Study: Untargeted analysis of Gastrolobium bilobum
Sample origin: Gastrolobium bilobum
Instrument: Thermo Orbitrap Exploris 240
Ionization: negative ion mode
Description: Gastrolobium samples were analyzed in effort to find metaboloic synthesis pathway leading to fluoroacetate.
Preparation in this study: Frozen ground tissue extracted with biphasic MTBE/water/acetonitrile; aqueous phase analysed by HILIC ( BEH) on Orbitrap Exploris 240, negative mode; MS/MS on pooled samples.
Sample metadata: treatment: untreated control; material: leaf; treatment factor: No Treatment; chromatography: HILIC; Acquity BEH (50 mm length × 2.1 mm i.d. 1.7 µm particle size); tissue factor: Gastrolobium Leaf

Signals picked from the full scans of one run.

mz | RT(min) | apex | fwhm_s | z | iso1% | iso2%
310.1145 | 1.76 | 8.7e4 | 1 | - | - | -
341.0878 | 1.77 | 1.4e5 | 1 | - | - | -
274.8901 | 1.77 | 9.3e4 | 4 | - | - | -
254.9057 | 1.77 | 9.2e4 | 3 | - | - | -
432.8572 | 1.77 | 7.7e4 | 4 | - | - | -
101.9338 | 1.77 | 5.6e4 | 6 | - | - | -
342.8773 | 1.77 | 1.8e5 | 5 | - | - | -
348.8959 | 1.77 | 1.7e5 | 4 | - | - | -
162.0772 | 1.77 | 6.2e4 | 1 | - | - | -
196.9469 | 1.77 | 1.3e5 | 5 | - | - | -
227.0539 | 1.77 | 6.7e4 | 4 | - | - | -
184.9844 | 1.77 | 5.1e4 | 4 | - | - | -
119.9470 | 1.77 | 4.9e4 | 5 | - | - | -
180.8996 | 1.77 | 1.6e5 | 9 | - | - | -
322.8931 | 1.77 | 5.7e4 | 5 | - | - | -
383.8807 | 1.77 | 4.7e4 | 3 | - | - | -
192.9288 | 1.77 | 6.6e4 | 8 | - | - | -
223.9086 | 1.78 | 7.2e4 | 10 | - | - | -
416.8832 | 1.78 | 1.1e5 | 4 | - | - | -
250.9818 | 1.78 | 6.0e4 | 4 | - | - | -
434.0334 | 1.78 | 6.0e4 | 1 | - | - | -
227.0787 | 1.78 | 5.6e4 | 1 | - | - | -
282.0844 | 1.78 | 4.5e5 | 1 | - | - | -
187.9418 | 1.78 | 3.2e5 | 2 | - | - | -
116.9285 | 1.78 | 2.7e5 | 6 | - | - | -
350.0719 | 1.78 | 1.6e5 | 1 | - | - | -
276.0179 | 1.78 | 1.0e5 | 1 | - | - | -
173.0091 | 1.78 | 7.5e4 | 3 | - | - | -
366.0458 | 1.78 | 7.2e4 | 1 | - | - | -
328.0899 | 1.78 | 6.5e4 | 1 | - | - | -
318.0614 | 1.78 | 6.5e4 | 1 | - | - | -
418.0594 | 1.78 | 6.1e4 | 1 | - | - | -
329.0881 | 1.78 | 5.9e4 | 1 | - | - | -
188.9419 | 1.78 | 5.4e4 | 1 | - | - | -
202.0728 | 1.78 | 5.2e4 | 1 | - | - | -
356.0987 | 1.78 | 2.5e5 | 1 | 1 | 18 | -
229.9373 | 1.78 | 1.8e5 | 1 | - | - | -
187.0976 | 1.78 | 9.1e4 | 3 | - | - | -
325.1077 | 1.78 | 5.9e4 | 1 | - | - | -
88.0040 | 1.78 | 5.7e4 | 9 | - | - | -
263.0554 | 1.78 | 5.6e4 | 1 | - | - | -
226.9964 | 1.79 | 1.2e5 | 2 | - | - | -
424.0868 | 1.79 | 8.4e4 | 1 | - | - | -
196.9943 | 1.79 | 7.6e4 | 7 | - | - | -
262.9760 | 1.79 | 5.4e4 | 7 | - | - | -
210.9315 | 1.79 | 1.3e5 | 4 | - | - | -
210.9692 | 1.79 | 8.4e4 | 4 | - | - | -
273.8912 | 1.79 | 6.6e4 | 7 | - | - | -
160.0616 | 1.79 | 6.2e4 | 1 | - | - | -
212.9649 | 1.79 | 5.0e4 | 3 | - | - | -
197.0667 | 1.79 | 3.4e5 | 1 | - | - | -
151.0612 | 1.79 | 3.1e5 | 1 | - | - | -
194.9058 | 1.79 | 2.1e5 | 6 | - | - | -
389.1123 | 1.79 | 1.3e5 | 1 | - | - | -
265.0541 | 1.79 | 8.5e4 | 1 | - | - | -
163.9858 | 1.79 | 7.5e4 | 6 | - | - | -
265.1195 | 1.79 | 5.5e4 | 1 | - | - | -
379.0838 | 1.79 | 5.4e4 | 1 | - | - | -
294.9823 | 1.79 | 5.0e4 | 4 | - | - | -
187.0379 | 1.79 | 4.2e5 | 1 | - | - | -
208.9346 | 1.79 | 3.0e5 | 6 | - | - | -
189.0349 | 1.79 | 1.3e5 | 1 | - | - | -
104.9539 | 1.79 | 7.1e4 | 4 | - | - | -
484.8709 | 1.79 | 5.7e4 | 4 | - | - | -
136.9099 | 1.79 | 5.6e4 | 3 | - | - | -
242.9435 | 1.79 | 4.7e4 | 2 | - | - | -
80.0016 | 1.80 | 5.7e4 | 3 | - | - | -
195.9058 | 1.80 | 5.4e4 | 4 | - | - | -
235.9536 | 1.80 | 8.6e4 | 3 | - | - | -
443.1195 | 1.80 | 2.4e5 | 1 | - | - | -
101.0244 | 1.80 | 1.0e5 | 2 | - | - | -
386.8415 | 1.80 | 4.8e4 | 4 | - | - | -
119.0349 | 1.80 | 3.2e5 | 1 | - | - | -
410.8648 | 1.80 | 1.7e5 | 5 | - | - | -
384.0725 | 1.80 | 1.6e5 | 2 | - | - | -
533.1510 | 1.80 | 1.2e5 | 1 | - | - | -
241.0466 | 1.81 | 2.0e5 | 2 | - | - | -
310.1145 | 1.81 | 7.4e4 | 1 | - | - | -
523.1226 | 1.81 | 6.7e4 | 1 | - | - | -
93.0079 | 1.81 | 5.3e5 | 6 | - | - | -
330.1197 | 1.81 | 1.5e5 | 1 | - | - | -
503.0786 | 1.81 | 7.4e4 | 1 | - | - | -
513.0332 | 1.81 | 6.2e4 | 1 | - | - | -
435.0909 | 1.81 | 2.4e5 | 1 | 1 | 26 | -
245.9843 | 1.81 | 9.8e4 | 4 | - | - | -
230.7662 | 1.81 | 5.3e4 | 2 | - | - | -
163.0613 | 1.81 | 5.1e4 | 3 | - | - | -
220.9597 | 1.82 | 8.7e4 | 7 | - | - | -
208.9859 | 1.82 | 6.6e4 | 2 | - | - | -
145.0144 | 1.82 | 4.8e4 | 1 | - | - | -
123.9021 | 1.82 | 8.8e4 | 11 | - | - | -
318.0209 | 1.82 | 7.1e4 | 1 | - | - | -
326.1111 | 1.82 | 5.6e4 | 1 | - | - | -
125.9000 | 1.82 | 5.5e4 | 8 | - | - | -
182.0459 | 1.82 | 3.1e5 | 1 | 1 | 12 | -
98.9719 | 1.82 | 2.4e5 | 11 | - | - | -
129.0194 | 1.82 | 2.0e5 | 1 | - | - | -
160.0074 | 1.82 | 1.3e5 | 1 | - | - | -
181.0718 | 1.82 | 5.5e4 | 1 | - | - | -
278.9303 | 1.82 | 5.0e4 | 8 | - | - | -
